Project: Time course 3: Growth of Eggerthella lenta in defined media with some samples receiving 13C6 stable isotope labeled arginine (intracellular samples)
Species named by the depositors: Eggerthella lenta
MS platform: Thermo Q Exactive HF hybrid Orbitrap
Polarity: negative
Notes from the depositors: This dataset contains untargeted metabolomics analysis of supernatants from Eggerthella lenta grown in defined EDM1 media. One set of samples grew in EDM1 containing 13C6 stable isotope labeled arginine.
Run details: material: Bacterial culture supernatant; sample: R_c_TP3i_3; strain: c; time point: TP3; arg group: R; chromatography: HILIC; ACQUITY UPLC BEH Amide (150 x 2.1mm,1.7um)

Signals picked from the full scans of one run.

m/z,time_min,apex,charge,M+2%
153.8686,9.18,3.5e4,-,-
155.8657,9.18,2.0e4,-,-
352.9036,9.18,1.4e4,-,-
242.9000,9.18,1.3e4,-,-
229.9373,9.20,1.7e5,-,-
296.8202,9.20,1.2e5,-,-
216.8539,9.20,9.2e4,-,-
210.9626,9.20,8.9e4,-,-
233.9301,9.20,8.8e4,-,-
161.9137,9.20,8.3e4,-,-
135.0300,9.20,8.3e4,-,-
434.8645,9.20,7.4e4,-,-
336.8876,9.20,6.1e4,-,-
188.9419,9.20,5.4e4,-,-
198.9178,9.20,3.7e4,-,-
362.8757,9.20,3.5e4,-,-
186.9340,9.20,3.4e4,-,-
165.0406,9.20,3.0e4,-,-
185.9475,9.20,2.8e4,-,-
414.8314,9.20,2.2e4,-,-
217.8541,9.20,2.0e4,-,-
532.8417,9.21,5.6e4,-,-
152.0023,9.21,5.2e4,-,-
289.8694,9.21,4.6e4,-,-
390.8713,9.21,4.0e4,-,-
455.8131,9.21,2.2e4,-,-
196.8433,9.22,4.5e4,-,-
610.8009,9.23,7.1e4,-,-
90.9878,9.23,5.1e4,-,-
804.7910,9.23,3.6e4,-,-
642.7748,9.23,3.1e4,-,-
145.0700,9.23,2.0e4,-,-
414.8870,9.23,2.0e4,-,-
145.0507,9.23,1.5e4,-,-
96.7012,9.24,5.2e4,-,-
80.9634,9.24,3.9e4,-,-
73.2313,9.25,8.9e4,-,-
73.2327,9.25,7.0e4,-,-
684.8324,9.25,6.0e4,-,-
97.2392,9.25,5.5e4,-,-
195.7157,9.25,2.7e4,-,-
194.1821,9.25,2.7e4,-,-
782.8092,9.25,2.7e4,-,-
156.0125,9.25,2.6e4,-,-
295.8721,9.25,2.3e4,-,-
97.7257,9.25,2.3e4,-,-
97.7274,9.25,2.2e4,-,-
472.8159,9.25,2.1e4,-,-
165.0751,9.25,1.6e4,-,-
213.0735,9.25,1.5e4,-,-
178.9402,9.26,7.4e4,-,-
414.8464,9.26,7.0e4,-,-
98.9491,9.26,2.6e4,-,-
490.8824,9.26,2.1e4,-,-
586.8549,9.27,1.7e5,-,-
512.8234,9.27,1.7e5,-,-
496.8636,9.27,1.9e4,-,-
194.8938,9.28,1.2e5,-,-
78.9717,9.28,7.0e4,-,-
176.9782,9.28,6.0e4,-,-
292.8265,9.28,5.6e4,-,-
176.8901,9.28,4.3e4,-,-
194.9559,9.29,1.2e5,-,-
194.9572,9.29,1.0e5,-,-
91.0195,9.29,5.6e4,-,-
78.9580,9.29,4.9e4,-,-
392.8492,9.29,4.5e4,-,-
374.8385,9.29,3.6e4,-,-
640.7732,9.29,2.4e4,-,-
212.1308,9.29,2.2e4,-,-
117.0422,9.29,1.9e4,-,-
62.9640,9.29,1.8e4,-,-
130.0510,9.30,1.7e5,-,-
102.0197,9.30,1.6e5,-,-
158.9254,9.30,1.1e5,-,-
392.9051,9.30,6.6e4,-,-
292.9431,9.30,5.8e4,-,-
132.9463,9.30,1.4e4,-,-
194.9936,9.31,1.1e5,-,-
608.8371,9.31,1.0e5,-,-
706.8145,9.31,6.4e4,-,-
508.9948,9.31,5.6e4,-,-
293.9281,9.31,4.3e4,-,-
608.9204,9.31,3.3e4,-,-
334.8801,9.31,2.9e4,-,-
115.0401,9.31,2.1e4,-,-
128.9596,9.31,2.0e4,-,-
98.9560,9.31,2.0e4,-,-
292.8775,9.31,1.7e4,-,-
606.9722,9.31,1.6e4,-,-
179.8922,9.31,1.3e4,-,-
639.7660,9.31,1.3e4,-,-
542.7971,9.33,8.3e4,-,-
292.8353,9.33,6.9e4,-,-
179.8845,9.33,4.5e4,-,-
446.8209,9.33,2.8e4,-,-
116.9968,9.33,1.4e4,-,-
198.8934,9.34,1.3e5,-,-
296.8202,9.34,9.7e4,1,-
90.9880,9.34,5.3e4,-,-
276.8521,9.34,3.2e4,-,-
357.8357,9.34,3.1e4,-,-
544.7984,9.34,3.0e4,-,-
728.7961,9.34,2.9e4,-,-
141.0305,9.34,2.3e4,-,-
102.9488,9.34,1.9e4,-,-
411.0177,9.34,1.7e4,-,-
180.8998,9.34,1.6e4,-,-
143.0543,9.34,1.6e4,-,-
91.0068,9.35,2.4e4,-,-
428.8569,9.35,1.7e4,-,-
111.0200,9.36,1.8e5,-,-
444.8199,9.36,1.2e5,-,-
91.0051,9.36,4.1e4,-,-
254.9134,9.36,2.5e4,-,-
238.8980,9.36,2.2e4,-,-
212.1331,9.36,1.6e4,-,-
116.0579,9.36,1.5e4,-,-
187.0977,9.36,1.2e4,-,-
194.9978,9.37,1.3e5,-,-
387.8464,9.37,5.5e4,-,-
196.9447,9.37,5.1e4,-,-
564.7790,9.37,2.3e4,-,-
335.8748,9.38,7.0e4,-,-
216.8538,9.38,5.3e4,-,-
243.8637,9.38,2.9e4,-,-
118.9264,9.38,1.8e4,-,-
232.9312,9.39,1.5e5,1,-
229.9373,9.39,7.4e4,-,-
233.9301,9.39,4.5e4,-,-
390.8711,9.39,3.7e4,-,-
362.8756,9.39,3.3e4,-,-
188.9419,9.39,3.0e4,-,-
88.9881,9.39,2.0e4,-,-
185.9474,9.39,1.6e4,-,-
369.0584,9.41,1.4e5,-,-
114.9340,9.41,5.7e4,-,-
137.0356,9.41,2.0e4,-,-
173.7473,9.42,1.4e5,-,-
172.4651,9.42,1.3e5,-,-
135.0299,9.42,1.1e5,-,-
241.0921,9.43,1.5e5,-,-
620.3082,9.43,8.9e4,1,-
446.1967,9.43,7.5e4,-,-
209.0813,9.43,6.2e4,-,-
328.1741,9.43,6.0e4,-,-
132.0797,9.43,5.6e4,-,-
114.0560,9.43,5.5e4,-,-
68.9958,9.43,5.3e4,-,-
155.0593,9.43,4.8e4,-,-
136.0993,9.43,4.2e4,-,-
369.1985,9.43,4.1e4,-,-
86.8061,9.43,3.6e4,-,-
112.0880,9.43,3.3e4,-,-
93.5805,9.43,2.1e4,-,-
695.4407,9.44,1.9e5,1,-
236.1002,9.44,8.0e4,-,-
410.2123,9.44,4.7e4,-,-
86.8046,9.44,4.0e4,-,-
132.9234,9.44,3.9e4,-,-
93.0459,9.44,3.2e4,-,-
71.0138,9.44,2.5e4,-,-
111.0200,9.45,1.5e5,-,-
793.4174,9.45,3.3e4,-,-
190.8886,9.45,2.3e4,-,-
584.3239,9.46,5.8e4,-,-
98.9393,9.46,3.7e4,-,-
129.9364,9.46,2.3e4,-,-
165.0405,9.47,8.1e4,-,-
108.0568,9.47,3.5e4,-,-
467.1756,9.49,2.0e4,-,-
543.1707,9.50,1.7e5,1,-
116.9209,9.50,7.5e4,-,-
565.1526,9.50,3.7e4,-,-
217.0579,9.50,2.7e4,-,-
815.2606,9.50,2.5e4,-,-
369.0585,9.52,1.8e5,1,-
641.1480,9.52,7.2e4,1,-
252.0392,9.52,5.4e4,-,-
663.1304,9.52,2.9e4,-,-
334.0774,9.52,2.6e4,-,-
90.9988,9.52,1.7e4,-,-
117.0422,9.52,1.6e4,-,-
371.0065,9.52,1.3e4,-,-
96.9740,9.53,3.9e4,-,-
739.1254,9.53,3.1e4,-,-
145.0983,9.53,2.9e4,-,-
231.9962,9.53,2.4e4,-,-
761.1067,9.53,2.2e4,-,-
165.0194,9.53,1.4e4,-,-
327.0327,9.54,1.6e4,-,-
90.9997,9.54,1.4e4,-,-
118.0510,9.56,1.8e5,-,-
467.0356,9.56,1.7e5,1,5
390.8708,9.56,2.3e4,-,-
231.8643,9.56,2.1e4,-,-
117.9287,9.57,1.7e5,-,-
391.0407,9.57,7.8e4,-,-
293.0635,9.57,7.2e4,1,-
565.0128,9.57,5.9e4,-,-
133.0143,9.57,5.1e4,-,-
132.9463,9.57,3.9e4,-,-
586.9951,9.57,3.7e4,-,-
132.0303,9.57,3.1e4,-,-
116.0255,9.57,2.8e4,-,-
171.9106,9.57,2.3e4,-,-
520.9549,9.57,1.6e4,-,-
120.0203,9.57,1.5e4,-,-
163.0249,9.57,1.5e4,-,-
130.0509,9.58,1.4e5,-,-
489.0178,9.58,5.2e4,-,-
318.0163,9.58,3.4e4,-,-
229.0596,9.58,3.1e4,-,-
684.9720,9.58,2.4e4,-,-
277.0130,9.58,2.2e4,-,-
328.9848,9.58,2.1e4,-,-
115.9434,9.58,1.5e4,-,-
258.0810,9.58,1.5e4,-,-
114.9341,9.59,6.7e4,-,-
198.9178,9.59,3.3e4,-,-
390.9009,9.59,2.8e4,-,-
346.8430,9.59,2.7e4,-,-
510.9998,9.59,2.1e4,-,-
382.9568,9.59,2.1e4,-,-
196.9510,9.59,2.0e4,-,-
147.0299,9.59,1.9e4,-,-
662.9902,9.59,1.4e4,-,-
380.9562,9.59,1.2e4,-,-
314.9057,9.61,1.8e5,-,-
412.8828,9.61,1.2e5,-,-
444.8202,9.61,2.8e4,-,-
191.0198,9.61,1.7e4,-,-
608.9769,9.61,1.7e4,-,-
115.8973,9.62,1.7e4,-,-
480.9337,9.62,1.5e4,-,-
362.8757,9.63,4.7e4,-,-
510.8598,9.63,2.1e4,-,-
158.9255,9.63,1.4e4,-,-
231.9211,9.63,1.2e4,-,-
96.9604,9.64,1.0e5,-,-
280.0433,9.64,2.0e4,-,-
348.0013,9.66,1.9e4,-,-
117.9287,9.67,1.6e5,-,-
197.8951,9.67,1.0e5,1,-
178.8844,9.67,7.8e4,-,-
90.9337,9.67,6.0e4,-,-
237.8977,9.67,5.4e4,-,-
148.9188,9.67,4.8e4,-,-
210.9626,9.67,4.7e4,-,-
446.8206,9.67,3.4e4,-,-
92.9290,9.67,2.7e4,-,-
231.9453,9.67,1.6e4,-,-
117.0434,9.67,1.5e4,-,-
274.8724,9.67,1.2e4,-,-
192.9289,9.68,1.5e5,1,40
111.0200,9.68,1.4e5,-,-
146.9236,9.68,1.1e5,-,-
198.8946,9.68,6.3e4,-,-
348.8434,9.68,4.3e4,-,-
296.8718,9.68,4.2e4,-,-
154.9050,9.68,3.1e4,-,-
200.8904,9.68,2.4e4,-,-
318.8538,9.68,2.3e4,-,-
298.8673,9.68,2.0e4,-,-
250.8665,9.68,1.7e4,-,-
212.0203,9.68,1.5e4,-,-
566.7797,9.68,1.4e4,-,-
564.7792,9.68,1.4e4,-,-
448.8159,9.68,1.4e4,-,-
134.9434,9.68,1.4e4,-,-
156.9004,9.68,1.2e4,-,-
61.9968,9.69,2.5e4,-,-
231.9936,9.69,1.9e4,-,-
468.8028,9.69,1.9e4,-,-
148.9391,9.69,1.8e4,-,-
350.8390,9.69,1.3e4,-,-
61.9792,9.71,3.3e4,-,-
179.8922,9.72,4.3e4,-,-
142.9290,9.72,3.3e4,-,-
370.8255,9.72,1.4e4,-,-
357.0436,9.73,3.8e4,-,-
98.9491,9.73,1.4e4,-,-
63.9926,9.73,1.3e4,-,-
116.9210,9.74,1.3e5,-,-
296.8202,9.74,3.3e4,-,-
266.8823,9.74,2.4e4,-,-
116.9064,9.74,1.9e4,-,-
117.9287,9.75,1.4e5,-,-
248.9220,9.75,9.6e4,-,-
194.9005,9.75,4.5e4,-,-
118.9269,9.75,4.2e4,-,-
116.9525,9.75,2.0e4,-,-
174.9470,9.77,2.0e4,-,-
118.0510,9.79,1.6e5,-,-
336.8876,9.79,4.6e4,-,-
434.8648,9.79,3.7e4,-,-
118.9327,9.79,1.5e4,-,-
284.9161,9.81,4.0e4,-,-
193.9268,9.81,3.4e4,-,-
532.8421,9.81,2.6e4,-,-
153.8686,9.81,2.4e4,-,-
115.8979,9.81,1.9e4,-,-
155.8657,9.81,1.8e4,-,-
116.9963,9.81,1.5e4,-,-
199.8928,9.81,1.4e4,-,-
436.8128,9.81,1.3e4,-,-
249.9225,9.81,1.2e4,-,-
294.8717,9.82,4.5e4,-,-
149.9369,9.82,3.7e4,-,-
116.9050,9.82,2.0e4,-,-
134.8652,9.82,1.9e4,-,-
368.8249,9.82,1.3e4,-,-
91.9315,9.82,1.3e4,-,-
164.9571,9.83,1.3e5,-,-
146.9660,9.83,1.2e5,-,-
181.9473,9.83,4.9e4,-,-
132.8679,9.83,3.9e4,-,-
259.8586,9.83,2.3e4,-,-
91.0004,9.83,1.9e4,-,-
466.8022,9.83,1.7e4,-,-
456.8470,9.83,1.4e4,-,-
414.8311,9.83,1.4e4,-,-
297.8698,9.83,1.3e4,-,-
91.0192,9.84,5.2e4,-,-
316.8537,9.84,4.2e4,-,-
264.8822,9.84,2.4e4,-,-
232.9447,9.84,2.2e4,-,-
195.9059,9.87,1.6e4,-,-
606.0752,9.88,9.3e4,-,-
390.9135,9.88,2.5e4,-,-
231.8639,9.88,2.3e4,-,-
260.9986,9.90,1.0e5,-,-
338.9418,9.90,1.0e5,-,-
358.9759,9.90,9.6e4,-,-
456.9534,9.90,6.2e4,-,-
434.9709,9.90,4.1e4,-,-
151.9845,9.90,3.1e4,-,-
179.0561,9.90,2.8e4,-,-
379.9449,9.90,2.5e4,-,-
554.9298,9.90,2.4e4,-,-
380.9582,9.90,1.9e4,-,-
91.0003,9.90,1.7e4,-,-
340.9409,9.90,1.5e4,-,-
478.9349,9.90,1.3e4,-,-
120.0124,9.91,1.3e5,-,-
203.9427,9.91,4.4e4,-,-
191.0198,9.91,1.9e4,-,-
149.0092,9.91,1.6e4,-,-
595.0363,9.92,4.6e4,-,-
142.9443,9.92,1.4e4,-,-
229.9374,9.93,1.5e5,-,-
338.9797,9.93,3.6e4,-,-
358.9654,9.93,3.4e4,-,-
189.9404,9.93,2.2e4,-,-
113.0078,9.93,1.3e4,-,-
124.9551,9.93,1.3e4,-,-
237.8883,9.95,1.8e5,-,-
179.8826,9.95,1.7e5,-,-
261.8357,9.95,1.5e5,-,-
196.9314,9.95,1.5e5,-,-
195.9270,9.95,1.4e5,-,-
97.9595,9.95,1.2e5,-,-
276.8423,9.95,9.8e4,-,-
101.9338,9.95,9.5e4,-,-
145.9237,9.95,9.3e4,1,-
176.9170,9.95,9.2e4,-,-
314.8773,9.95,8.0e4,-,-
233.9301,9.95,7.8e4,-,-
197.8856,9.95,7.8e4,-,-
257.8452,9.95,6.7e4,-,-
336.8589,9.95,5.8e4,-,-
188.9417,9.95,5.6e4,-,-
218.9052,9.95,4.5e4,-,-
79.9573,9.95,4.3e4,-,-
136.8917,9.95,3.8e4,-,-
160.9356,9.95,3.7e4,-,-
142.9289,9.95,3.7e4,-,-
251.9039,9.95,3.7e4,-,-
185.9475,9.95,3.1e4,-,-
174.9374,9.95,2.9e4,-,-
217.8541,9.95,2.9e4,-,-
176.0388,9.95,2.7e4,-,-
198.8810,9.95,2.5e4,-,-
180.8827,9.95,2.5e4,-,-
171.9106,9.95,2.4e4,-,-
193.8984,9.95,2.3e4,-,-
157.9313,9.95,2.2e4,-,-
251.8677,9.95,2.1e4,-,-
238.8883,9.95,1.9e4,-,-
212.1340,9.95,1.8e4,-,-
117.0434,9.95,1.4e4,-,-
128.0376,9.95,1.4e4,-,-
218.9144,9.95,1.4e4,-,-
68.0141,9.95,1.4e4,-,-
346.8335,9.95,1.3e4,-,-
203.9368,9.95,1.2e4,-,-
118.0510,9.96,1.7e5,-,-
130.0510,9.96,1.6e5,-,-
111.0200,9.96,1.6e5,-,-
216.8539,9.96,1.3e5,-,-
